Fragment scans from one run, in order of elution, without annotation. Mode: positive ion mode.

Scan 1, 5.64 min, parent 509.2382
255.0652:100 201.1393:22 257.1285:22 256.0681:14 229.1316:10 344.1626:9 263.1453:6 265.1184:6 247.1095:6 219.1149:5 412.1868:5 509.2353:5 201.1250:4 245.1319:4

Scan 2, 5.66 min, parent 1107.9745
439.3559:100 457.3661:55 421.3469:46 440.3603:40 422.3494:25 321.0811:17 458.3694:15 694.8605:13 295.1041:13 423.3611:11 381.3126:10 633.3915:9 403.3365:8 752.8558:8 612.9845:8 241.0696:8 259.0809:8 767.0290:7 163.0599:7 428.2637:7 589.4096:7 561.2895:6 309.0804:6 615.3923:6 547.3024:6 512.2188:6 574.4718:6 762.7142:6

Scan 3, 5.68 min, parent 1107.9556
439.3561:100 421.3449:46 422.3479:29 440.3599:29 457.3674:28 458.3695:13 571.4011:13 813.4672:12 597.3765:11 441.3637:11 615.3858:11 321.0818:10 753.1036:10 1004.1446:10 616.3913:9 403.3372:9 752.8524:8 561.2907:8 628.8015:7 217.1962:7 633.3940:7 339.0931:7 423.3588:7 496.8839:7 507.2328:6 561.7889:6 513.2244:6 814.4698:6

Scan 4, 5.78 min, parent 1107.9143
439.3567:100 421.3464:55 440.3602:33 422.3488:21 457.3668:19 615.3884:12 381.3153:10 571.3979:10 597.3782:10 458.3705:9 423.3591:9 589.4077:9 321.0814:8 339.0922:7 403.3356:6 598.3818:6 572.3995:6 163.0606:5 553.3870:5 325.1147:5 441.3652:5 177.0414:4 409.3461:3 579.3643:3 295.1019:3 303.0704:3 633.3989:3 554.3951:3

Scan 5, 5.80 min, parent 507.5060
245.1291:100 217.1341:86 263.1399:37 360.1908:30 392.1962:27 246.1313:19 218.1369:12 264.1414:9 393.1989:9 502.2157:8 501.8914:7 501.5482:6 502.5526:5 361.1925:5 410.2050:4 247.1308:4

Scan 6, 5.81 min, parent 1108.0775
439.3568:100 421.3461:53 440.3599:30 422.3491:25 457.3664:24 571.3981:14 339.0900:10 403.3363:10 163.0606:9 321.0805:8 615.3865:8 597.3766:8 423.3590:8 598.3809:8 441.3635:7 589.4082:7 553.3868:6 381.3152:6 572.4010:6 590.4131:6 404.3383:5 633.3960:5 382.3176:5 458.3699:4 616.3899:3 409.3459:3 554.3947:3 295.1021:3

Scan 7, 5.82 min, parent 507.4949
245.1289:100 217.1336:84 263.1385:31 392.1960:26 360.1909:22 246.1321:16 218.1372:13 264.1412:9 393.2009:7 501.5493:7 502.2196:6 502.8884:5 500.8896:5 502.5513:4 361.1938:4 501.8795:4 457.2621:4 458.7712:3 410.2077:3

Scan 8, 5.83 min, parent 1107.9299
439.3556:100 421.3446:51 440.3598:32 457.3680:21 422.3507:16 423.3586:14 615.3898:13 597.3762:12 339.0925:12 571.3994:9 403.3336:8 598.3834:8 616.3944:8 381.3137:7 245.1287:7 633.3929:7 579.3710:7 409.3467:7 458.3695:7 325.1115:6 313.2443:6 536.3810:6 163.0595:6 321.0813:6 553.3905:6 441.3648:6 507.2574:5 572.3982:5

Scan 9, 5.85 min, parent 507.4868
245.1286:100 217.1339:66 263.1391:35 360.1908:31 392.1952:24 246.1315:17 218.1372:13 393.1963:9 361.1931:9 264.1432:5 502.2183:4 410.2061:4 233.1646:3 501.2239:3 364.1995:3 501.5474:3 472.7866:3 323.1359:3

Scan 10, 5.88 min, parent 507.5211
245.1285:100 217.1338:73 360.1914:25 263.1386:24 246.1313:24 392.1968:19 393.2010:12 218.1368:10 501.8856:9 264.1421:9 285.0760:8 502.2147:6 501.5519:5 502.5550:5 502.8860:4 410.2031:4 425.2829:4

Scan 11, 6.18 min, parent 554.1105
221.1294:100 227.1147:92 506.2215:63 506.8883:60 249.1230:58 356.1556:45 231.1131:43 506.5534:43 267.1083:43 243.1335:39 507.2213:37 338.1467:33 390.2030:30 176.1074:29 215.1389:29 469.2386:26 344.1870:24 249.0977:22 507.5528:22 380.1949:19 228.1168:18 277.1202:17 457.7401:17 491.2484:14 372.1937:13 187.1445:13 233.1647:13 499.2608:13

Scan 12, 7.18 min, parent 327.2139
291.0622:100 309.0730:27 292.0644:20 208.9851:14 293.0598:9 237.0147:8 327.2125:8 222.9992:6

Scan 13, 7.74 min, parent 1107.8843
321.1545:100 271.1173:62 307.1382:31 321.1909:27 289.1281:20 253.1074:17 322.1580:14 431.1903:12 272.1205:11 467.2097:10 303.1425:8 161.1183:8 323.1591:8 417.1750:7 239.0897:7 307.1743:6 399.1610:6 322.1933:5 432.1909:5 245.0994:5 221.0800:5 254.1117:5 413.1805:5 684.8683:5 828.9051:4 257.1045:4 285.1337:4 308.1423:4

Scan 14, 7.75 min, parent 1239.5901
321.1544:100 271.1176:42 321.1902:31 307.1383:26 439.1800:24 322.1573:19 253.1071:18 289.1280:13 467.2120:13 431.1907:11 308.1423:9 257.1010:8 293.1227:8 272.1205:8 275.1117:8 481.2268:7 481.2628:6 440.1830:6 243.0863:6 239.0907:6 417.1742:6 322.1941:6 161.1178:5 599.2535:4 303.1444:4 245.1017:4 225.0767:4 468.2167:4

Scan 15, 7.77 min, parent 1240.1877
321.1547:100 271.1176:35 321.1904:28 307.1382:24 439.1804:21 289.1277:13 322.1578:13 467.2124:13 253.1071:12 431.1905:10 257.1019:8 481.2268:6 275.1124:6 293.1228:5 481.2626:5 245.1012:5 322.1941:5 453.1960:5 272.1207:5 239.0918:4 403.1591:4 303.1432:4 440.1839:4 243.0862:3 449.2005:3 399.1638:3 308.1413:3 599.2535:3

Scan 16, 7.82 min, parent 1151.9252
321.1542:100 323.1332:74 322.1577:27 349.2213:23 271.1170:21 171.1379:21 483.2051:15 189.1485:11 324.1345:10 253.1065:8 289.1290:8 281.1758:7 161.0808:6 303.1429:6 415.1614:5 350.2253:4 190.1503:4 413.1819:4 481.2246:4 484.2081:4 272.1207:4 273.0967:4 416.1609:4 643.2760:3 172.1402:3 285.1313:3 509.2917:3 287.1115:3

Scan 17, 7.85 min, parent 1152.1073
321.1535:100 323.1335:68 349.2202:26 322.1562:22 271.1179:19 171.1387:16 189.1479:13 324.1360:12 483.2048:12 303.1389:8 289.1284:8 415.1601:7 801.4082:6 1107.5488:6 161.0819:5 225.1115:5 433.1730:5 253.1067:5 463.2196:5 307.1387:4 325.1380:4 643.2756:4 205.1439:4 991.4911:4 481.2296:4 350.2254:4 934.4585:4 281.1714:4

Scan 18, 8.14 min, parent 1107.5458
321.1542:100 271.1181:46 307.1382:39 321.1904:33 289.1275:21 322.1566:19 253.1065:17 431.1910:12 245.1022:11 272.1210:10 467.2108:9 257.1018:9 322.1938:7 161.0809:7 161.1173:7 239.0910:7 303.1440:6 290.1319:5 481.2256:5 217.1078:5 285.1335:5 323.1614:4 253.1435:4 308.1428:4 481.2618:4 413.1780:3 227.0928:3 246.1049:3

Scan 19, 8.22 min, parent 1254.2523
321.1537:100 271.1177:33 453.1954:19 321.1909:19 322.1578:14 439.1809:14 257.1023:12 307.1389:10 293.1215:9 253.1071:9 349.2231:8 431.1901:8 275.1130:7 481.2285:6 272.1178:6 454.2018:6 289.1283:6 481.2599:6 323.1588:5 417.1755:5 467.2103:5 303.1427:5 385.1485:5 322.1926:4 449.1994:4 243.0892:4 435.1844:4 440.1815:4

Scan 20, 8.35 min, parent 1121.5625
271.1175:100 321.1540:82 307.1393:67 239.0902:54 253.1062:52 349.2220:44 257.1015:41 289.1279:40 293.1231:30 467.2108:27 453.1948:26 171.1378:25 189.1486:19 431.1908:18 245.1013:18 399.1621:17 272.1207:17 322.1559:17 381.1547:16 335.2053:15 275.1109:15 281.1751:15 454.1986:14 308.1425:14 417.1728:13 303.1435:12 241.1081:11 350.2221:10

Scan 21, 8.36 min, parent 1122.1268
271.1176:100 321.1546:64 307.1381:59 253.1069:37 171.1383:36 349.2225:34 453.1948:27 257.1022:27 239.0915:24 289.1265:24 275.1126:19 189.1486:19 399.1647:19 293.1243:19 322.1575:18 417.1740:17 431.1901:16 467.2119:14 272.1196:13 335.2043:13 281.1743:11 869.3817:11 870.3845:11 350.2242:11 308.1408:10 381.1559:10 245.1006:10 161.0812:8

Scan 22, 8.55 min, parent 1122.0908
271.1175:100 307.1382:74 253.1073:56 321.1539:51 349.2216:30 289.1275:27 257.1021:26 453.1952:24 239.0912:23 467.2115:22 171.1381:21 293.1220:20 431.1908:17 272.1193:15 399.1656:14 245.1018:14 417.1750:13 335.2066:13 381.1530:12 337.1483:12 189.1489:10 322.1565:10 254.1095:10 308.1406:9 281.1735:9 161.0816:7 275.1127:7 454.2002:7

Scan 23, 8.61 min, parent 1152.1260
321.1534:100 337.1493:63 271.1170:61 349.2211:54 307.1382:47 171.1382:42 253.1069:30 189.1496:28 322.1569:27 289.1274:26 815.4272:17 269.1022:16 447.1850:15 287.1120:14 323.1331:14 272.1209:13 335.2052:12 303.1417:12 431.1880:10 467.2096:10 257.1007:10 239.0920:9 350.2278:9 338.1516:8 308.1417:8 301.1282:8 483.2099:7 497.2233:7

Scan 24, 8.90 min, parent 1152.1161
321.1539:100 271.1170:69 337.1492:59 349.2217:55 307.1390:41 289.1266:33 253.1067:29 171.1382:19 322.1582:18 431.1917:17 272.1216:16 287.1122:16 467.2109:14 189.1488:13 439.1820:13 308.1417:12 399.1644:12 338.1527:11 239.0911:11 323.1335:11 417.1763:10 269.1015:10 257.1025:10 432.1918:10 481.2273:10 281.1743:10 350.2249:9 245.1031:9

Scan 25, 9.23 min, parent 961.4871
441.3719:100 423.3617:91 424.3641:37 442.3756:32 599.3935:20 405.3507:11 203.1804:10 163.0601:9 600.3958:8 443.3773:7 321.0808:7 221.1901:7 383.3305:7 247.2045:6 425.3688:6 217.1957:6 207.1736:6 406.3540:6 339.0906:6 959.5200:5 315.2669:5 581.3826:5 219.1752:5 159.0298:4 233.1896:4 384.3335:4 325.1132:4 245.1904:3

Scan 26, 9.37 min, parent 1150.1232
321.1545:100 349.2219:29 271.1176:25 171.1382:19 322.1574:19 189.1485:14 289.1277:7 350.2255:6 253.1068:6 481.2246:6 303.1440:6 307.1380:5 281.1748:4 285.1330:4 431.1901:4 323.1600:4 172.1410:3 272.1214:3 463.2159:3 641.2986:3 161.0817:3 509.2942:2 467.2104:2 190.1520:2 217.1073:2

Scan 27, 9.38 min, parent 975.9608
321.1543:100 271.1181:64 349.2212:47 171.1385:35 289.1287:31 253.1070:21 245.1006:17 307.1386:16 272.1229:15 189.1488:13 257.1017:11 281.1732:11 322.1579:10 467.2036:9 290.1318:8 431.1862:7 239.0927:7 417.1798:7 350.2270:6 161.0839:6 282.1770:6 285.1295:6 303.1462:6 413.1755:6

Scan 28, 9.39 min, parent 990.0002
321.1539:100 271.1178:37 171.1389:32 322.1569:26 349.2205:22 281.1755:16 189.1493:12 172.1414:9 289.1269:9 253.1084:8 350.2262:8 217.1053:7 331.2111:7 161.0809:7 303.1452:7 323.1606:6 282.1809:5

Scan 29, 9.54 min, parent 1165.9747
321.1545:100 337.1482:41 171.1386:31 349.2223:24 271.1177:22 189.1487:22 322.1570:14 338.1521:12 350.2237:8 227.0889:7 269.1020:7 463.2205:6 303.1423:6 461.2037:6 429.1748:6 287.1113:5 943.5278:5 289.1268:5 301.1266:5 413.1771:5 161.0806:5 272.1199:5 239.0902:4 482.2317:4 331.2110:4 497.2230:4 509.2901:4 285.1311:4

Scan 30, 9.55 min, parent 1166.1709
321.1545:100 337.1480:43 349.2211:38 322.1571:26 171.1391:19 289.1269:16 271.1175:16 497.2212:11 281.1744:10 338.1542:10 189.1487:9 301.1283:9 350.2242:9 272.1228:7 303.1410:7 285.1357:7 253.1077:7 657.2944:6 1005.5106:6 482.2280:6 461.2044:5

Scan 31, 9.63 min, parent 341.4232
324.1953:100 325.1993:26 200.0712:23 268.2061:19 217.0976:17 282.1855:14 158.0612:8 196.1128:8 202.0875:8 156.0812:7 198.0915:7 306.1861:7 240.1021:6 210.1289:6 222.1278:5 280.2061:5 172.0764:5 208.1111:5 326.2010:5 182.0975:5 254.1148:4 264.1740:4 242.1142:4 249.1479:4 182.0607:4 295.2173:4 266.1902:3 240.1385:3

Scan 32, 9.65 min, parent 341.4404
324.1955:100 325.1992:17 200.0705:14 268.2049:13 217.0977:11 282.1847:8 182.0962:8 196.1120:7 202.0860:6 158.0609:6 280.2044:5 266.1902:5 198.0913:4 156.0814:4 182.0599:4 295.2199:4 240.1005:4 184.1146:4 201.0743:4 197.1167:4 218.1016:4 264.1755:4 172.0740:3 269.2077:3 214.1217:3 306.1827:3 195.1022:3 222.0912:3

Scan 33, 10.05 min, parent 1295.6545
321.1536:100 217.1796:31 271.1172:30 307.1380:29 377.2526:28 439.1771:28 199.1692:27 253.1065:16 257.0995:16 289.1290:14 431.1895:14 322.1580:14 467.2095:10 303.1428:10 378.2556:10 275.1130:9 225.0755:8 453.1970:7 481.2300:7 627.2877:7 440.1850:7 309.2026:6 363.2358:6 218.1840:6 161.0820:6 403.1619:6 243.0879:6 239.0898:5

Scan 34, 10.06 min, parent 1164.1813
321.1537:100 271.1173:51 199.1693:50 217.1792:36 307.1381:29 377.2517:18 289.1275:17 253.1070:14 200.1734:13 322.1568:13 218.1831:10 308.1397:10 431.1884:9 467.2096:8 303.1428:8 257.1008:8 285.1313:7 378.2537:7 272.1186:7 413.1776:7 181.1594:7 323.1595:6 481.2261:6 309.2053:6 363.2357:5 667.3010:5 417.1754:5 245.1019:4

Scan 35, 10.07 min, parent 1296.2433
321.1542:100 271.1177:43 199.1699:30 377.2522:29 217.1798:28 439.1798:28 307.1382:26 322.1586:17 467.2118:16 481.2270:12 293.1226:12 431.1897:11 289.1275:10 275.1107:10 245.1006:9 257.1008:9 453.1971:8 378.2547:8 440.1839:8 243.0862:7 449.2019:7 417.1747:6 253.1071:6 363.2362:6 468.2155:6 261.0961:6 303.1430:6 308.1413:6

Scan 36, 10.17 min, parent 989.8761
321.1542:100 171.1382:39 349.2209:29 271.1166:24 189.1491:18 941.5136:9 322.1573:9 669.3714:9 289.1281:8 281.1749:8 323.1652:7 253.1060:7 829.4415:6 350.2274:6 920.2629:5 161.0810:5 153.1280:5 830.4484:5 943.5201:4 441.2487:4 686.3113:4 463.2198:4 172.1389:4 272.1225:4 481.2239:4 942.5122:4

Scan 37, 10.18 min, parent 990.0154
321.1544:100 171.1381:44 349.2225:40 271.1172:36 189.1493:26 322.1561:16 289.1274:13 941.5106:12 281.1757:11 829.4388:9 303.1425:9 350.2233:7 413.1829:7 217.1074:6 272.1215:6 431.1943:5 161.0789:5 942.5114:5 172.1420:5 239.0913:5 282.1813:5 481.2278:4

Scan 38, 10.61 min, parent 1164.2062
321.1541:100 199.1697:53 271.1174:47 217.1800:33 377.2538:23 322.1583:18 253.1075:18 307.1388:18 289.1279:18 218.1838:15 257.1005:9 200.1721:8 431.1902:8 245.1024:8 363.2361:8 467.2094:7 381.1528:7 272.1218:6 378.2547:6 303.1436:6 309.2059:6 399.1633:5 413.1815:5 481.2254:5 239.0911:4 359.2433:4 258.1058:4 449.2020:4

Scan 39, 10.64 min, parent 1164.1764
321.1534:100 199.1694:54 271.1172:53 217.1796:48 253.1073:36 377.2529:34 307.1372:31 322.1562:19 289.1280:18 467.2115:15 378.2553:14 431.1886:13 257.1015:12 218.1832:10 363.2343:10 449.2007:9 200.1716:9 303.1439:9 481.2247:8 245.1022:8 309.2054:8 843.4535:7 958.7088:6 469.2813:6 272.1205:6 844.4691:6 432.1925:5 627.2757:5

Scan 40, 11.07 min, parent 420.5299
303.2317:100 304.2361:20 175.1489:14 320.2558:10 147.1188:8 285.2183:8 173.1297:6 187.1470:5

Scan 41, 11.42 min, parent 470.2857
470.2869:100 448.3083:10 450.3178:9 341.2079:8

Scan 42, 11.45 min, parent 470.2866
470.2867:100 341.2080:7 342.2123:6 300.1578:4

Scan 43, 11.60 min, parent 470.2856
470.2860:100 341.2082:16 342.2080:5

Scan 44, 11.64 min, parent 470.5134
341.2078:100 448.3070:70 251.1121:25 315.1914:24 284.1626:23 449.3066:21 357.1772:15 342.2110:15

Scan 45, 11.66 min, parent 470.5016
448.3025:100 341.2105:72 449.3032:42

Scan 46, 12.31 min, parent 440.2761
440.2758:100 311.1972:15 312.2031:6

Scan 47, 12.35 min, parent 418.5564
289.2151:100 290.2192:24 175.1489:9 156.1025:6 271.2076:5 291.2219:5 147.1199:5 249.1858:5

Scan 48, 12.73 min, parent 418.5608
289.2159:100 290.2195:22 156.1024:12 195.1393:10 271.2054:9 253.1965:8 161.1339:7 243.2125:6 247.1683:5 215.1784:5 291.2294:5 173.1299:4 197.1307:4 174.1380:4 175.1489:4 213.1625:4

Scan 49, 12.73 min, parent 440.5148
311.1989:100 289.2172:21

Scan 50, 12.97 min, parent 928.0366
464.3361:100 335.2577:81 303.2313:44 317.2474:40 432.3088:27 465.3396:22 252.1971:20 486.3170:19 195.1390:19 446.3253:19 336.2601:18 306.2435:17 277.2144:15 487.3182:14 156.1041:14 318.2495:12 213.1479:11 324.2201:9 433.3130:8 447.3273:8 175.1476:8 253.1993:7 157.1061:7 468.2730:7 304.2317:7 169.1194:6 278.2189:6 509.3908:5

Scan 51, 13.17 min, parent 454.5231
432.3104:100 325.2135:72 433.3141:30 303.2296:15 326.2166:15 348.2143:13 283.1658:9 434.3163:8 340.2269:6 435.3194:6 297.1850:5

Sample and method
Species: Sorangium cellulosum
Instrument: maXis 4G
This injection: strain: So ce38; extract: culture extract; medium: A medium; method: SPL-MS2
Project: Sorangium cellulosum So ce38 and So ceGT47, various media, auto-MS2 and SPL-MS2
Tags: myxobacteria, Sorangium cellulosum, SPL-MS2
